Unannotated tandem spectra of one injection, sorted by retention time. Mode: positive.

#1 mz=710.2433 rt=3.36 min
s over 50%	153.0547,251.0680,468.1292,500.1565
m 15 to 50%	177.0544,207.0676,265.0884,269.0765,353.1045,707.1915

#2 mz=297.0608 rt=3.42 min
s over 50%	105.0336
m 15 to 50%	283.0953
w up to 15%	122.9823,141.0387,175.0375,213.0553,223.1552,239.2341,273.0793,279.1970

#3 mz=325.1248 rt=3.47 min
s over 50%	325.1257
w up to 15%	213.0540,239.0742,241.0473,250.0630,253.0839,259.0976,271.0977,285.1111,297.1132

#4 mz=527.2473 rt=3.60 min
s over 50%	525.2325,527.2484
m 15 to 50%	299.1074,481.2391
w up to 15%	267.0979,279.1914,300.1130,439.2188,463.2187,483.2579

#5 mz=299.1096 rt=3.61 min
s over 50%	299.1117
m 15 to 50%	175.0394
w up to 15%	126.0275,142.0671,224.1138,231.1015,242.0907,245.1511,259.0496,283.0934

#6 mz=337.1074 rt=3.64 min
s over 50%	337.1044
m 15 to 50%	207.0703,273.0617,277.0875,305.0829,315.1053
w up to 15%	149.0625,187.0671,203.0694,218.0714

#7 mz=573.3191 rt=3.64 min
s over 50%	345.2401
m 15 to 50%	81.0310,125.0563,243.1723,349.1414
w up to 15%	168.0638,177.0561,183.1054,287.1298,346.2446

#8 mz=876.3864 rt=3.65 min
s over 50%	177.0552,233.1295,876.3837
m 15 to 50%	137.0570,159.0933,193.0485,261.1220,325.1046,353.1014,589.3256

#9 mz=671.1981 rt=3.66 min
s over 50%	325.1061,337.1084,355.1169
m 15 to 50%	137.0603,201.0554,277.0858,290.0582,305.0813,338.1107,345.2392

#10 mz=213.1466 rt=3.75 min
s over 50%	213.1457
m 15 to 50%	135.1174,152.1121
w up to 15%	125.9858,155.1179,165.0723,182.0589,185.0595,186.0607,198.9111

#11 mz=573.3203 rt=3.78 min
s over 50%	243.1709,345.2430
m 15 to 50%	81.0311,125.0557,244.1737,346.2434,349.1456
w up to 15%	251.0702,327.1601,571.2256

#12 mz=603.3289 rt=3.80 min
s over 50%	345.2422
m 15 to 50%	125.0582,243.1724,346.2478,349.1432
w up to 15%	81.0297,119.0505,244.1795,281.0790,378.1800

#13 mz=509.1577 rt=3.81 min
s over 50%	251.0689,281.0800
m 15 to 50%	282.0865,299.0901,507.2215
w up to 15%	165.0909,252.0725,265.0841,269.0788,289.0508

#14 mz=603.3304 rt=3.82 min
s over 50%	345.2408
m 15 to 50%	125.0575,229.0856,243.1721,346.2470,349.1425
w up to 15%	81.0321,207.0668,281.0839,337.1048

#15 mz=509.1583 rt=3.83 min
s over 50%	251.0696,281.0787
m 15 to 50%	265.0890,269.0776,282.0847,299.0922,507.2207
w up to 15%	252.0722,267.0982,289.0587

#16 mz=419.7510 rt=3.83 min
s over 50%	363.2112,419.7502
m 15 to 50%	86.0953,269.1807,297.6837,346.2151,346.7148,384.2359,405.7539,406.2531

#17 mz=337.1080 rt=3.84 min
s over 50%	337.1088
m 15 to 50%	137.0645,175.0793,234.0625,277.0860,290.0594,304.0721,315.1113,320.0614,322.0839

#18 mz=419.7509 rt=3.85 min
s over 50%	346.2166,405.7552,419.7509
m 15 to 50%	297.6877,357.2277,363.2166,363.7099,406.2580
w up to 15%	253.1685,346.7138

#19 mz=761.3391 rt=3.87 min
s over 50%	761.3391
w up to 15%	151.0750,177.0563,383.6765,389.1514,472.2316,586.2676,619.2982,676.3226,733.3441

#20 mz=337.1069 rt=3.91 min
s over 50%	305.0816,337.1090
m 15 to 50%	137.0549,145.0962,324.1118,335.1570
w up to 15%	146.0643,151.1109,189.1683,229.0847

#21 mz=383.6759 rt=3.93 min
s over 50%	383.6744
m 15 to 50%	167.0688,289.0856,313.1477,323.0923,371.1024,380.1128
w up to 15%	191.0736,215.0289,271.0978

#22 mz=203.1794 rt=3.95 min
s over 50%	203.1762
m 15 to 50%	109.1005,121.0989,133.1004,147.1172,161.1308,186.0612,192.0367,192.0705
w up to 15%	159.0391

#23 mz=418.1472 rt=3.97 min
s over 50%	418.1497
m 15 to 50%	416.1701
w up to 15%	255.1801,297.6901,346.2129,350.0864,363.7151,371.2227,405.7545,408.1652

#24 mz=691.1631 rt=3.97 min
s over 50%	691.1607
m 15 to 50%	137.0599,177.0574,201.0538,305.0840,337.0542,337.1061
w up to 15%	234.0618,290.0536,297.1073

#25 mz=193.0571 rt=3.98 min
s over 50%	161.0378,193.0531
m 15 to 50%	89.0409,134.0185,135.0413,143.1714,145.0335,152.0292,170.0430,173.0491

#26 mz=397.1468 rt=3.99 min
s over 50%	397.1470
m 15 to 50%	166.0499,325.1249
w up to 15%	93.0689,121.0282,179.0035,256.0449,272.0184,386.1128,395.1107

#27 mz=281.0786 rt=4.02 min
s over 50%	281.0800
w up to 15%	181.0889,196.1180,226.1212,237.0270,252.1238,253.0965,254.0939,262.0933,273.0826

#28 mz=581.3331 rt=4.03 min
s over 50%	153.1280,163.0397,581.3304
m 15 to 50%	135.1158,188.1443,297.1526,315.1582,496.2437
w up to 15%	154.1298,298.1478

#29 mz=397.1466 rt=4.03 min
s over 50%	397.1477
w up to 15%	133.1012,239.1786,257.9921,303.0624,325.1194,351.0462,354.0669,373.0534,386.1140

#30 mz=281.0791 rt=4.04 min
s over 50%	281.0763
w up to 15%	131.0453,133.0979,155.0836,202.1708,223.0860,224.0809,261.1148,263.2283,270.1209

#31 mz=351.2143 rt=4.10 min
s over 50%	351.2163
m 15 to 50%	349.1407
w up to 15%	126.0362,135.0683,149.0136,162.0637,165.0509,167.0490,249.1486,349.2085

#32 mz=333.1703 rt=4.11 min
s over 50%	316.0521,331.0807
m 15 to 50%	152.0612,153.1278,167.0742,273.0377,287.0704,288.0628,309.0726,315.0446

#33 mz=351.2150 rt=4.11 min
s over 50%	351.2153
m 15 to 50%	349.1425
w up to 15%	133.0275,140.9930,147.1160,229.0856,306.0936,331.0490,333.2110,349.1928

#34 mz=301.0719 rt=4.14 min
s over 50%	301.0728
m 15 to 50%	128.0711,175.0379,188.0894,258.0506,286.0475
w up to 15%	137.0580,142.0870,231.1071,287.0586

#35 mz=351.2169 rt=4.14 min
s over 50%	349.1435,351.2159
m 15 to 50%	349.0588
w up to 15%	189.0706,220.1061,259.0918,309.1545,310.0703,331.1985,349.1920

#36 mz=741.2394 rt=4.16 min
s over 50%	161.0582,177.0558,273.0764,281.0804
m 15 to 50%	147.0449,153.0181,163.0750,179.0684,207.0662,251.0649

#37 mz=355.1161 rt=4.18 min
s over 50%	84.9599,137.0589,163.0345,201.0522,305.0916,337.1113,349.0572,352.0699
m 15 to 50%	235.0743,250.0693

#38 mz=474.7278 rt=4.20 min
s over 50%	229.0866,251.0685,474.7289
m 15 to 50%	189.0555,230.0836,245.1172,466.2219
w up to 15%	246.1205,445.7249,459.7218

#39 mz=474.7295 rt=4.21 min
s over 50%	229.0886,251.0702
m 15 to 50%	189.0502,245.1188,269.0813,466.2180,474.7270
w up to 15%	230.0881,244.1025,266.0762

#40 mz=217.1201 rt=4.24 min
s over 50%	217.1179
m 15 to 50%	184.0514,193.0631
w up to 15%	123.0852,141.0587,152.0311,161.1682,170.0407,177.0134,201.1645

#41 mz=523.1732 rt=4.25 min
s over 50%	265.0846,281.0787
m 15 to 50%	259.0945,266.0811,267.0966,481.2426,520.1349,521.2027
w up to 15%	133.0652,269.0974

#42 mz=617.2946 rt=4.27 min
s over 50%	617.2953
w up to 15%	229.0896,288.0877,297.1568,315.0827,408.2219,454.2379,589.2997,615.2769,615.3156

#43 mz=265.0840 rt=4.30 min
s over 50%	265.0867
w up to 15%	98.9778,119.0831,125.0577,131.0459,165.0680,180.9846,218.0756,221.1793,243.0661

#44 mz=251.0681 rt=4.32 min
s over 50%	251.0682
m 15 to 50%	195.0653
w up to 15%	123.0827,163.0750,166.0827,179.0006,188.0708,209.0741,228.0657,249.0389

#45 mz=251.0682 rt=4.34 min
s over 50%	251.0681
w up to 15%	116.0027,149.0220,163.0349,177.0403,179.0723,181.1098,217.1635,227.0481

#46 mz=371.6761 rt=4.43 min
s over 50%	371.6765
w up to 15%	257.1086,285.1447,314.1509,328.1598,335.6656,340.6556,349.6630,350.1607,362.6690

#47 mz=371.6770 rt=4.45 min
s over 50%	371.6755
w up to 15%	240.1194,273.1021,327.1638,328.1495,335.6632,340.6599,349.6649,350.6642,362.6701

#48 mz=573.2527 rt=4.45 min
s over 50%	573.2518
m 15 to 50%	345.2419
w up to 15%	81.0309,125.0570,183.0991,243.1742,343.1349,346.2432,349.1433,386.1165

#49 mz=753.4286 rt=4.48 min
s over 50%	226.1193,753.4290
m 15 to 50%	198.1238,396.2240
w up to 15%	115.0865,217.1340,245.1275,339.1992,481.3119,640.3535

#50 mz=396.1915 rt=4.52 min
s over 50%	396.1909
w up to 15%	297.1416,325.6525,333.6659,373.6776,374.1984,382.1935,382.6985,387.6788,389.1984

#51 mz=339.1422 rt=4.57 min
s over 50%	339.1412
m 15 to 50%	337.1052
w up to 15%	95.0847,158.1606,227.0647,228.0711,240.0783,265.0122,296.0794,296.2816

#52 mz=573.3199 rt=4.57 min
s over 50%	345.2401,349.1421
m 15 to 50%	125.0560,243.1741,346.2456
w up to 15%	81.0313,244.1729,251.0656,347.2393,350.1472

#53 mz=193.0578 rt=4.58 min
s over 50%	170.0415
m 15 to 50%	118.0990,143.0240,161.0331,178.0555,179.0450,182.0496,187.0597,193.0551
w up to 15%	99.0468

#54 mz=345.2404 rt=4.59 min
s over 50%	81.0319,243.1714,345.2452
m 15 to 50%	125.0585,163.1467,183.0997,229.0862
w up to 15%	203.1829,208.0851,298.0826

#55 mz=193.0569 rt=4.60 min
s over 50%	170.0436
m 15 to 50%	135.0435,152.0316,161.0512,193.0576
w up to 15%	143.0240,148.0239,155.0828,157.0816,179.0500

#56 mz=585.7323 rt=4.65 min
s over 50%	345.2458,585.7320
m 15 to 50%	81.0304,125.0594,243.1738,325.1333,327.1591,346.2409,355.1557,371.1015

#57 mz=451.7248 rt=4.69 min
s over 50%	451.7260
w up to 15%	229.0899,267.1381,297.1426,345.6647,350.6611,352.6720,388.1959,402.2054,437.7182

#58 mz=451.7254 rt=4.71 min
s over 50%	451.7248
w up to 15%	223.0943,229.0816,310.1487,343.6704,352.6793,403.2136,429.7146,437.7233,438.2321

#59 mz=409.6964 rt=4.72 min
s over 50%	409.6967
m 15 to 50%	130.0650
w up to 15%	131.0681,331.6667,339.1549,345.1684,345.6671,360.1838,367.1885,395.7024

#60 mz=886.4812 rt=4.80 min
s over 50%	886.4800
w up to 15%	119.0861,419.1469,444.2653,472.2513,515.2994,756.3435,858.4880,859.4830,881.9683

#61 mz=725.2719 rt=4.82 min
s over 50%	251.0699,252.0740,259.0988,493.1822
m 15 to 50%	205.0480,214.0582,260.0992,269.0783,386.1024,494.1863

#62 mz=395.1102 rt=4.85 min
s over 50%	395.1122
m 15 to 50%	365.0629
w up to 15%	165.0498,207.0651,349.0471,377.0849,382.9860,393.1519,393.1922,393.3058

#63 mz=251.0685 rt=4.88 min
s over 50%	251.0699
w up to 15%	120.0460,137.0585,170.9762,179.0729,191.1449,193.0806,195.0562,221.0242,235.1768

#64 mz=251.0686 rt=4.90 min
s over 50%	251.0692
w up to 15%	105.0296,113.0102,113.0590,131.0062,137.0630,161.0343,179.0639,233.0828,248.0119

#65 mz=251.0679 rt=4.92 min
s over 50%	251.0683
w up to 15%	107.0501,129.0586,137.0953,170.0095,181.0775,185.1126,194.0896,211.0876,229.0915

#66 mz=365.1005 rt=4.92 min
s over 50%	365.1015
m 15 to 50%	363.2493
w up to 15%	80.9480,156.0992,243.1716,255.0374,263.0851,286.1176,331.6708,363.1802

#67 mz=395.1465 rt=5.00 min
s over 50%	395.1520
m 15 to 50%	223.0303,224.0105,249.1158,259.0927,315.0639,383.0969,386.1120,393.1395,393.2835

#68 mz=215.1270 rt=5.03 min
s over 50%	105.0536,161.0356,170.0381,182.0491,193.0562
m 15 to 50%	129.0702,152.0195,179.0464,200.0543,213.0532

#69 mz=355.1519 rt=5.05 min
s over 50%	355.1535
w up to 15%	163.0367,177.0589,229.0861,236.1375,253.1124,273.1163,313.0378,337.1338,353.2635

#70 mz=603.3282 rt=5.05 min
s over 50%	345.2413,349.1417
m 15 to 50%	81.0305,243.1722,266.0734,310.1073,338.1005,346.2440,386.1109
w up to 15%	163.1478

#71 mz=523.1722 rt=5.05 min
s over 50%	265.0830
m 15 to 50%	267.0994,281.0790
w up to 15%	109.1009,229.0877,265.0517,274.0643,294.0698,299.0942,388.1192

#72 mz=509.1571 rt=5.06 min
s over 50%	281.0791
m 15 to 50%	251.0689,265.0829
w up to 15%	252.0696,266.0644,266.0902,267.0938,269.0811,282.0811,299.0903

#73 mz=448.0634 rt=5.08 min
s over 50%	194.0096
m 15 to 50%	281.0780
w up to 15%	136.0211,165.9773,166.9784,195.0102,196.0047,282.0798,283.0727,448.0650

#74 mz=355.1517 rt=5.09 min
s over 50%	355.1555
m 15 to 50%	331.0557
w up to 15%	137.0500,163.0385,221.0659,229.0872,313.9786,322.0773,349.0560,353.1260

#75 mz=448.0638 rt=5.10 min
s over 50%	194.0090,281.0779
m 15 to 50%	448.0645
w up to 15%	88.0744,165.9783,195.0113,196.0055,255.0592,282.0808,283.0729

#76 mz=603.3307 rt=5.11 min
s over 50%	345.2419,349.1418
m 15 to 50%	81.0305,125.0564,243.1738,346.2451,395.1180
w up to 15%	273.0713,303.0513,491.1361

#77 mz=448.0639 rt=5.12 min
s over 50%	194.0094
m 15 to 50%	281.0795,448.0663
w up to 15%	136.0207,165.9770,193.9781,195.0120,196.0059,282.0817,283.0719

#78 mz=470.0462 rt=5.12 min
s over 50%	194.0085,229.0835,243.0997,470.0458
m 15 to 50%	189.0537,245.0766,245.1174,281.0832
w up to 15%	162.9940,468.1263

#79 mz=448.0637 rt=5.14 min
s over 50%	194.0069
m 15 to 50%	281.0835
w up to 15%	127.0767,136.0231,141.0227,165.9781,259.0985,299.0422,351.0876,379.2071

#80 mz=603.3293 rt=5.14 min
s over 50%	345.2414,349.1403
m 15 to 50%	243.1732,281.0783,346.2394,386.1073,491.1442
w up to 15%	125.0565,350.1463,371.1015

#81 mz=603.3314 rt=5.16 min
s over 50%	345.2427,349.1459
m 15 to 50%	81.0308,125.0565,229.0838,243.1710,272.0736,281.0772,386.1119,395.1137

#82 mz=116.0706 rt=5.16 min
s over 50%	116.0701
w up to 15%	75.0266,82.5500,83.5539,88.0784

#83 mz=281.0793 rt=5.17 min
s over 50%	281.0800
w up to 15%	83.0871,111.0468,121.1017,191.0717,205.0717,217.0372,239.0972,257.1096,267.0856

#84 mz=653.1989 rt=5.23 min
s over 50%	425.1211
m 15 to 50%	395.0739,426.1246
w up to 15%	396.0776,397.0881,410.0980,411.1040,427.1295,428.1289,536.6573

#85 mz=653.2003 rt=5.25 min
s over 50%	425.1222
m 15 to 50%	395.0735,426.1241
w up to 15%	369.0951,396.0766,410.0945,411.1035,427.1252,443.1349

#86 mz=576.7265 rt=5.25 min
s over 50%	345.2412,349.1377,537.2060,576.7245
m 15 to 50%	81.0309,130.0664,350.1487,538.2117
w up to 15%	243.1704,346.2477

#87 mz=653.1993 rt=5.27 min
s over 50%	425.1220
m 15 to 50%	395.0751,397.0848,410.0967,426.1252
w up to 15%	133.0963,259.0977,315.1159,335.1875,425.1951

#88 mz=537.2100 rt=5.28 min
s over 50%	281.0787,537.2123
m 15 to 50%	259.0954,299.0869
w up to 15%	117.0762,131.0517,229.0498,229.0850,282.0887,417.1222

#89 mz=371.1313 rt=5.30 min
s over 50%	371.1343
m 15 to 50%	95.0502,177.0498,185.0562,229.0880,251.0998,272.0673,274.0659,284.0855,369.1304

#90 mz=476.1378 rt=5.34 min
s over 50%	251.0686
m 15 to 50%	269.0783
w up to 15%	229.0875,230.0928,245.1164,252.0712,257.0613,266.0701,371.1053,380.1093

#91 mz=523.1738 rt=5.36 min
s over 50%	265.0847
m 15 to 50%	266.0831,267.1021,281.0801
w up to 15%	229.0832,275.0771,293.1367,371.1062,420.6501,520.1974

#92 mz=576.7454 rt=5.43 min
s over 50%	349.1402
m 15 to 50%	81.0288,125.0575,243.1724,345.2418,346.2446,350.1445,576.7399
w up to 15%	130.0645,321.1500

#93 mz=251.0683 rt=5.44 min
s over 50%	251.0688
w up to 15%	123.0693,138.9979,166.0893,194.0024,194.0676,222.0651,235.1719,238.0707,241.0804

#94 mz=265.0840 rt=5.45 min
s over 50%	265.0853
m 15 to 50%	200.0661
w up to 15%	128.9503,159.0338,177.0476,178.0589,195.0505,239.0655,243.0734,258.0676

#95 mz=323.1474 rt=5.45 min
s over 50%	281.0793,323.1470
m 15 to 50%	282.0795
w up to 15%	211.0757,239.0695,254.0835,255.0677,283.0823,290.0824,297.1140

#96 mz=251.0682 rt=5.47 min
s over 50%	251.0700
w up to 15%	97.0626,113.0616,177.9192,204.0446,223.0806,229.0071,229.1069,230.0825,235.1466

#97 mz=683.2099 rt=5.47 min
s over 50%	455.1314
m 15 to 50%	425.0846,456.1351
w up to 15%	382.0656,397.0909,426.0865,440.1084,441.1107,457.1373

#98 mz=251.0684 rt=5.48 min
s over 50%	251.0694
w up to 15%	107.0460,137.0286,147.0484,157.0931,192.0855,194.0879,195.0604,196.0591,236.0706

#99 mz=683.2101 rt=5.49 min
s over 50%	455.1314
m 15 to 50%	425.0850,456.1323
w up to 15%	355.1555,425.0445,426.0905,440.1125,441.1129,457.1386,473.1460

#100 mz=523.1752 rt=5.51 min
s over 50%	265.0860
m 15 to 50%	267.1040,281.0765,299.0888
w up to 15%	229.0870,266.0750,268.0995,371.1144,372.1100,406.1363

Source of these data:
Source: Citrus sinensis
MS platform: maXis 4G
Preparation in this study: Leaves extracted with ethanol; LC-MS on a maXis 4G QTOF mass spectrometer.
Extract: ethanol
Material: leaf
Method: maXis 4G LC-MS
Project: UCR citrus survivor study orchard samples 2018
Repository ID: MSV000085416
